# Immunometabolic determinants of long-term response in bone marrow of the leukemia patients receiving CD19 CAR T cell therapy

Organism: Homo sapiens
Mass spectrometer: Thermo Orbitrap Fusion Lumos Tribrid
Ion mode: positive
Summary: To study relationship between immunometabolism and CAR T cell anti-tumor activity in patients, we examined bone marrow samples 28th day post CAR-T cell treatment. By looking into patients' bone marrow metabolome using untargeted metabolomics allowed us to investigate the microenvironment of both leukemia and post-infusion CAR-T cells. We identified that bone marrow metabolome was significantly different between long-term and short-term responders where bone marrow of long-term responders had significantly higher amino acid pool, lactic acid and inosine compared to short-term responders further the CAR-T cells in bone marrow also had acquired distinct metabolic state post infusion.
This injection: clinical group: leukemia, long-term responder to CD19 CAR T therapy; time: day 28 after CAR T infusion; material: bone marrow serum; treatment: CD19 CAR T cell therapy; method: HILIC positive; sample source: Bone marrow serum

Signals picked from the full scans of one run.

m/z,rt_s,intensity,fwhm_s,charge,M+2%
497.1585,517,3.1e5,2,-,-
309.0784,517,2.8e5,3,-,-
325.0432,517,2.5e5,4,-,-
332.0953,518,1.1e6,4,1,-
106.0863,518,9.5e5,8,-,-
310.1135,518,4.4e5,4,-,-
118.1226,518,4.2e5,9,-,-
274.0922,518,4.0e5,4,-,-
354.0771,518,3.7e5,4,1,-
385.1288,518,2.8e5,3,-,-
292.1030,518,2.4e5,4,-,-
235.9577,518,1.7e5,3,-,-
213.9757,518,9.9e5,3,-,-
170.0118,518,7.1e5,3,-,-
216.0632,519,1.4e6,3,-,-
238.0453,519,1.3e6,2,-,-
300.1080,519,8.9e5,2,1,-
260.0272,519,7.2e5,3,-,-
177.0870,519,1.7e5,4,-,-
214.0590,520,1.2e6,3,-,-
116.0705,520,8.9e5,2,1,-
199.0821,520,5.5e5,3,-,-
389.0716,520,3.3e5,2,-,-
352.1205,520,3.3e5,4,-,-
133.0972,520,2.2e5,3,-,-
158.0925,520,1.7e5,3,-,-
395.1627,520,1.4e6,3,1,-
80.1310,520,8.4e5,3,-,-
115.0866,520,7.8e5,3,-,-
351.1988,520,7.6e5,2,-,-
124.0869,520,6.3e5,9,-,-
70.0651,520,4.8e5,4,-,-
389.1459,520,4.7e5,2,-,-
114.0550,520,3.8e5,3,-,-
177.1000,520,3.8e5,3,-,-
229.1296,520,2.9e5,3,-,-
181.0585,520,2.6e5,3,-,-
411.1278,520,1.8e5,3,-,-
160.0735,520,1.7e5,3,-,-
86.0600,520,1.7e5,5,-,-
178.2885,520,1.7e5,3,-,-
417.1449,521,1.1e6,3,1,-
153.0635,521,8.6e5,3,-,-
150.0638,521,3.2e5,3,-,-
128.0819,521,1.7e5,3,-,-
374.1023,521,4.8e5,5,-,-
264.1193,522,3.4e5,2,-,-
248.0952,523,3.9e5,3,-,-
247.1290,523,1.5e6,3,-,-
269.1109,523,3.8e5,3,-,-
291.0930,523,2.2e5,2,-,-
311.1241,524,1.6e6,3,1,-
74.0964,524,1.2e6,13,-,-
125.1073,524,1.0e6,13,-,-
538.1832,524,5.9e5,4,1,-
362.1513,524,4.3e5,5,1,-
262.1287,524,2.5e5,2,-,-
245.0997,524,2.0e5,13,-,-
202.1802,524,1.7e5,34,-,-
158.1540,524,1.7e5,56,-,-
191.0404,525,6.9e5,8,-,-
333.1059,525,6.8e5,3,1,-
173.0785,525,6.4e5,25,-,-
180.9785,525,3.6e5,15,-,-
355.0879,525,3.4e5,3,-,-
118.1226,525,3.7e5,27,1,-
300.9605,525,3.6e5,3,-,-
384.1152,525,2.7e5,3,-,-
278.9782,525,2.4e5,3,-,-
274.0230,525,2.3e5,3,-,-
322.9422,525,2.1e5,3,-,-
212.0047,525,1.7e5,2,-,-
104.9923,526,1.5e6,14,-,-
128.9535,526,2.0e5,5,-,-
80.1310,527,8.1e5,7,-,-
186.9954,527,5.8e5,13,-,-
268.9985,527,2.7e5,15,-,-
262.9817,527,2.6e5,13,-,-
288.1444,527,2.0e5,4,-,-
241.0234,527,3.0e5,12,-,-
142.9481,527,1.9e5,10,-,-
402.9602,528,4.4e5,4,-,-
279.6862,528,4.2e5,6,2,-
216.9849,528,3.1e5,5,-,-
168.9848,528,2.6e5,5,-,-
190.9927,528,2.3e5,5,-,-
266.1729,528,2.2e5,15,-,-
250.1779,528,2.1e5,25,-,-
380.9782,528,1.9e5,4,-,-
147.0029,529,9.6e5,5,-,-
118.0862,529,8.2e5,16,-,-
217.1547,529,4.2e5,4,-,-
271.0165,529,3.8e5,4,-,-
103.0130,529,2.4e5,4,-,-
129.0658,529,2.3e5,5,-,-
292.9987,529,2.3e5,3,-,-
198.1237,529,2.3e5,3,-,-
537.1917,529,2.1e5,3,-,-
220.1079,529,1.8e5,5,-,-
126.1365,530,1.3e6,16,-,-
106.0862,530,1.1e6,9,1,-
122.0812,530,5.2e5,8,-,-
515.2093,530,3.2e5,3,-,-
288.1919,530,2.6e5,3,-,-
197.9808,530,2.1e5,4,-,-
296.2422,530,1.2e6,3,1,-
227.1140,530,7.2e5,12,1,-
144.9822,530,2.8e5,30,-,-
159.1492,530,2.7e5,5,-,-
352.1868,530,2.1e5,3,-,-
318.2240,530,1.8e5,3,-,-
104.0706,530,1.8e5,16,-,-
338.1348,531,4.3e5,2,-,-
236.9983,531,3.1e5,12,-,-
212.0643,531,1.7e5,3,-,-
140.0019,532,1.5e6,16,-,-
163.0713,532,4.8e5,3,-,-
97.0760,532,4.3e5,24,-,-
109.0759,532,2.2e5,2,-,-
125.0709,533,5.3e5,2,-,-
239.0140,533,3.7e5,4,-,-
158.0125,533,2.6e5,15,-,-
177.0247,533,1.4e6,2,-,-
124.0869,533,9.6e5,6,-,-
126.1025,533,6.2e5,2,-,-
252.9931,533,2.6e5,9,-,-
338.1711,533,1.8e5,3,-,-
282.2264,534,1.6e6,3,1,-
76.0393,534,1.2e6,2,-,-
248.1130,534,1.1e6,2,-,-
153.0659,534,7.9e5,7,-,-
80.1310,534,7.9e5,14,-,-
96.0682,534,5.8e5,7,-,-
171.0893,534,4.9e5,8,-,-
255.0646,534,3.7e5,3,-,-
306.1550,534,3.3e5,2,-,-
180.0867,534,2.8e5,2,-,-
274.1763,534,2.7e5,3,-,-
251.0697,534,2.4e5,2,-,-
233.1134,534,1.8e5,4,-,-
222.0796,534,1.7e6,2,-,-
252.0198,534,3.9e5,15,-,-
228.0198,534,3.7e5,9,-,-
210.9931,534,2.6e5,15,-,-
84.0444,535,1.1e6,2,-,-
126.1026,535,5.7e5,5,-,-
216.1708,535,2.6e5,3,-,-
287.2442,535,2.2e5,6,-,-
110.0712,535,1.6e6,2,-,-
274.1874,535,5.1e5,5,-,-
122.0713,535,2.7e5,15,-,-
227.0340,535,2.7e5,6,-,-
257.1245,535,2.4e5,9,-,-
175.0713,536,1.4e6,3,-,-
125.0709,536,9.9e5,4,1,-
124.0869,537,1.5e6,3,1,-
361.0595,537,1.4e6,3,1,-
333.0606,537,9.8e5,3,1,-
339.0775,537,9.1e5,3,1,-
152.0318,537,7.4e5,2,-,-
383.0414,537,6.2e5,3,1,-
149.0574,537,6.0e5,2,-,-
214.0062,537,5.1e5,6,-,-
351.0333,537,5.0e5,3,-,-
85.0284,537,4.5e5,2,-,-
80.0495,537,4.5e5,3,-,-
373.0151,537,4.1e5,3,-,-
131.0339,537,4.0e5,3,-,-
375.0105,537,2.2e5,2,-,-
480.1135,537,2.2e5,3,-,-
317.0833,537,2.1e5,3,-,-
353.0286,537,2.1e5,3,-,-
79.0417,537,2.1e5,2,-,-
83.0604,537,1.1e6,13,-,-
95.0603,537,7.1e5,14,-,-
355.0425,537,3.2e5,3,-,-
172.1080,537,2.3e5,5,-,-
241.0490,537,2.2e5,2,-,-
394.9973,537,1.8e5,3,-,-
156.0823,538,3.0e5,5,-,-
242.0762,538,2.1e5,3,-,-
308.0913,538,1.7e5,2,-,-
311.9833,538,1.7e5,6,-,-
260.0741,538,2.2e5,2,-,-
162.0760,539,1.6e6,3,1,-
204.1473,539,4.5e5,5,-,-
144.0656,539,3.0e5,2,-,-
359.0495,539,2.7e5,7,-,-
238.0922,539,2.7e5,3,-,-
462.1570,539,2.7e5,2,-,-
178.2874,539,2.6e5,3,-,-
381.0314,539,2.1e5,7,-,-
126.1364,539,1.1e6,3,-,-
158.1287,539,5.9e5,6,1,-
225.1323,539,3.2e5,6,1,-
178.0587,540,1.4e6,10,1,-
104.9923,540,9.5e5,12,-,-
200.0406,540,7.4e5,9,-,-
236.9982,540,2.2e5,13,-,-
192.0743,540,2.2e5,14,-,-
176.0666,541,6.8e5,2,-,-
108.0556,541,6.2e5,5,-,-
241.0795,541,6.1e5,3,-,-
293.9997,541,4.2e5,11,-,-
186.9953,541,3.4e5,6,-,-
180.9784,541,2.9e5,5,-,-
263.0615,541,2.7e5,2,-,-
295.9950,541,1.8e5,11,-,-
216.1454,541,1.8e5,3,-,-
83.0603,542,1.3e6,5,-,-
125.0709,542,6.9e5,8,-,-
125.1073,542,6.5e5,6,-,-
286.0333,542,6.4e5,19,-,-
288.0288,542,2.5e5,17,-,-
124.0869,542,1.0e6,7,-,-
260.1969,542,4.9e5,3,1,-
178.0087,543,1.6e6,4,1,-
367.0158,543,4.5e5,4,-,-
333.0282,543,4.5e5,4,-,-
157.0737,543,4.1e5,10,-,-
243.1088,543,3.9e5,5,-,-
93.0447,543,3.6e5,10,-,-
297.9677,543,3.0e5,5,-,-
247.1038,543,2.7e5,2,-,-
175.0534,543,2.4e5,28,-,-
347.0294,543,2.3e5,4,-,-
369.0114,543,1.9e5,4,-,-
199.9906,543,1.8e5,6,-,-
276.0106,543,1.7e5,15,-,-
355.0112,543,1.2e6,4,1,46
201.0870,543,1.2e6,2,-,-
88.0393,543,5.3e5,4,-,-
345.0339,543,4.8e5,5,-,-
359.0071,543,3.6e5,3,-,-
116.0342,543,3.5e5,4,-,-
376.9930,543,3.0e5,4,-,-
305.0294,543,2.4e5,3,-,-
74.0236,543,2.4e5,3,-,-
323.0020,543,2.2e5,3,-,-
365.1739,543,2.0e5,3,-,-
130.0862,543,1.9e5,16,-,-
344.9840,543,1.8e5,4,-,-
327.0102,543,1.8e5,4,-,-
274.0131,544,1.3e6,16,-,-
108.0556,544,8.5e5,5,1,-
245.1132,544,7.1e5,2,-,-
171.1491,544,6.4e5,6,1,-
81.0447,544,4.9e5,28,-,-
249.9857,544,2.7e5,8,-,-
351.1585,544,2.5e5,4,-,-
100.0757,544,2.2e5,6,-,-
249.1082,545,1.5e6,2,-,-
126.1364,545,1.2e6,6,-,-
139.9879,545,5.5e5,10,-,-
271.0901,545,3.4e5,2,-,-
170.1287,545,3.2e5,4,-,-
246.1086,545,2.6e5,6,-,-
171.1128,545,2.1e5,4,-,-
210.1213,545,1.0e6,4,1,-
346.0094,545,5.4e5,7,1,-
350.0156,545,5.3e5,2,-,-
260.0531,545,3.6e5,2,-,-
280.9542,545,1.7e5,12,-,-
143.1179,546,1.9e6,4,1,-
130.0862,546,9.7e5,4,-,-
603.7913,546,3.9e5,2,-,-
140.1182,546,3.2e5,4,-,-
375.0533,546,2.2e5,2,-,-
83.0604,546,8.1e5,12,1,-
260.1606,546,5.5e5,3,-,-
142.9481,546,2.9e5,12,-,-
80.1310,547,7.2e5,6,-,-
156.1131,547,5.9e5,4,-,-
157.0971,547,3.3e5,4,-,-
231.0977,547,2.7e5,3,-,-
139.0866,547,1.7e5,5,-,-
125.1073,548,4.9e5,2,-,-
196.1056,548,4.8e5,4,-,-
139.9879,548,4.8e5,4,-,-
274.0922,548,4.5e5,3,-,-
292.1029,548,2.1e5,2,-,-
156.0848,548,1.7e5,15,-,-
357.2496,548,1.5e6,3,1,-
246.1813,548,1.1e6,3,1,-
130.0498,548,9.3e5,4,-,-
249.0459,548,8.3e5,3,-,-
108.0556,548,5.9e5,10,-,-
527.1580,548,4.4e5,4,1,-
129.1022,548,4.4e5,4,-,-
369.2496,548,2.7e5,3,-,-
522.2026,548,2.5e5,5,-,-
327.0791,548,1.8e5,3,-,-
246.1449,549,4.2e5,3,-,-
336.1402,549,2.5e5,2,-,-
416.0711,549,1.9e5,2,-,-
250.1778,549,1.8e5,8,-,-
130.0862,549,1.8e6,3,1,-
84.0808,549,1.2e6,5,-,-
228.1960,549,2.9e5,20,-,-
144.1020,549,2.3e5,6,-,-
191.0662,550,7.7e5,3,-,-
98.0964,550,5.9e5,5,-,-
320.0831,550,6.4e5,2,-,-
305.1459,550,5.2e5,2,-,-
130.0499,551,7.6e5,7,-,-
249.1083,551,2.4e5,2,-,-
235.0927,552,1.4e6,2,1,-
284.0854,552,6.8e5,6,-,-
257.0745,552,2.4e5,2,-,-
445.2518,552,1.9e5,3,-,-
126.1365,552,1.1e6,6,-,-
144.1132,552,5.5e5,5,1,-
139.9879,552,4.8e5,3,-,-
339.0792,552,3.9e5,3,-,-
217.0820,552,3.8e5,4,-,-
211.1166,552,2.9e5,3,-,-
288.2536,552,2.6e5,12,1,-
226.1803,552,1.9e5,17,-,-
294.1338,553,2.1e5,25,-,-
140.0019,553,1.4e6,17,-,-
319.1251,553,1.3e6,2,1,-
341.1068,553,9.4e5,2,-,-
335.0741,553,4.0e5,2,-,-
733.3313,553,3.3e5,2,-,-
233.1498,553,1.9e5,2,-,-
266.1387,553,1.7e5,54,-,-
246.1450,554,8.7e5,3,1,-
317.1822,554,6.9e5,3,-,-
221.0770,554,5.1e5,3,-,-
304.0399,554,4.9e5,3,-,-
125.1073,554,4.5e5,7,1,-
158.9157,554,1.9e5,3,-,-
191.1390,555,9.0e5,3,-,-
179.0906,555,3.1e5,3,-,-
219.0829,555,3.0e5,2,-,-
386.1082,555,2.2e5,2,-,-
114.1026,555,1.7e5,3,-,-
262.1035,556,1.9e6,6,1,-
176.1158,556,1.8e6,3,1,-
127.0978,556,1.8e6,2,1,-
158.0924,556,1.2e6,3,-,-
126.1365,556,1.0e6,5,-,-
104.9923,556,4.4e5,2,-,-
232.1293,556,3.9e5,3,-,-
238.0382,556,2.5e5,2,-,-
447.1979,556,2.4e5,2,-,-
295.0687,556,2.3e5,3,-,-
129.1022,556,9.9e5,2,1,37
111.0553,556,9.3e5,3,-,-
322.0771,556,4.0e5,2,-,-
235.0925,556,3.8e5,2,-,-
303.1665,556,3.4e5,3,-,-
72.0807,556,3.4e5,5,-,-
112.0869,556,3.0e5,6,-,-
145.1085,556,1.9e5,5,-,-
391.1857,557,1.4e6,3,1,-
169.0947,557,9.1e5,8,-,-
574.2941,557,6.5e5,3,-,-
148.1097,557,5.4e5,3,-,-
106.0862,557,4.9e5,5,-,-
205.1547,557,4.8e5,3,-,-
112.0756,557,3.9e5,5,-,-
146.0926,557,3.8e5,5,-,-
293.2185,557,3.0e5,2,-,-
511.1348,557,2.6e5,2,-,-
99.0917,557,1.8e6,2,1,-
489.1528,557,1.4e6,3,1,9
267.0622,557,6.0e5,5,-,-
117.1022,557,3.9e5,5,-,-
174.0875,557,3.0e5,4,-,-
82.0651,557,2.2e5,5,-,-
237.0363,557,1.9e5,5,-,-
118.0862,558,5.7e5,8,-,-
245.0805,558,5.6e5,4,-,-
133.0278,558,4.9e5,2,-,-
117.0736,558,3.1e5,2,-,-
587.1198,558,2.9e5,2,-,-
100.0757,558,2.8e5,9,-,-
365.0293,558,2.7e5,3,-,-
134.0447,558,2.6e5,3,-,-
343.0476,558,2.5e5,2,-,-
218.9747,558,1.8e5,4,-,-
85.0648,559,6.3e5,6,1,-
248.0878,559,4.6e5,5,-,-
106.0862,559,4.4e5,3,-,-
475.1373,559,4.2e5,2,-,-
128.0706,559,2.4e5,5,-,-
99.0916,559,1.6e6,2,-,-
277.1031,559,1.2e6,3,-,-
285.1195,559,7.8e5,4,-,-
377.1694,559,5.9e5,4,1,-
242.6420,559,4.9e5,2,-,-
363.1546,559,4.3e5,3,-,-
253.0467,559,2.1e5,6,-,-
484.2763,559,1.9e5,3,-,-
124.0868,560,5.0e5,2,-,-
279.2028,560,3.5e5,4,1,-
80.0494,560,2.4e5,9,-,-
130.0898,560,2.4e5,5,-,-
130.0910,560,2.4e5,4,-,-
